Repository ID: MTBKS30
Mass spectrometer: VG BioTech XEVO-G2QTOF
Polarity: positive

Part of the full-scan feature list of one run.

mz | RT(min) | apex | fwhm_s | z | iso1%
447.112 | 2.91 | 1.1e2 | 6 | - | -
169.083 | 4.63 | 4.2e2 | 7 | - | -
122.028 | 5.00 | 4.3e2 | 8 | - | -
122.029 | 5.30 | 1.2e2 | 7 | - | -
299.166 | 5.38 | 4.5e1 | 5 | - | -
1201.452 | 5.45 | 5.4e2 | 9 | - | -
583.218 | 5.45 | 4.3e2 | 7 | - | -
1204.451 | 5.45 | 2.0e2 | 8 | 1 | 44
467.250 | 5.45 | 1.6e2 | 12 | - | -
468.241 | 5.45 | 1.5e2 | 7 | - | -
169.085 | 5.46 | 1.1e3 | 5 | - | -
486.255 | 5.47 | 1.6e2 | 3 | - | -
988.525 | 5.47 | 4.4e1 | 7 | - | -
300.168 | 5.49 | 5.8e1 | 8 | - | -
153.090 | 5.49 | 2.9e1 | 8 | - | -
449.239 | 5.50 | 1.7e2 | 14 | - | -
253.197 | 5.72 | 2.5e2 | 3 | - | -
157.102 | 5.72 | 1.8e2 | 6 | - | -
197.128 | 5.72 | 9.4e1 | 4 | - | -
405.282 | 5.76 | 2.1e2 | 5 | - | -
195.119 | 5.81 | 2.8e1 | 8 | - | -
451.256 | 5.84 | 1.2e2 | 4 | - | -
283.171 | 5.86 | 1.6e2 | 7 | - | -
487.272 | 5.87 | 2.4e2 | 8 | - | -
451.242 | 5.87 | 1.2e2 | 4 | - | -
283.169 | 6.89 | 2.9e3 | 5 | - | -
102.127 | 12.24 | 4.4e1 | 8 | - | -
101.072 | 12.33 | 4.2e1 | 8 | - | -
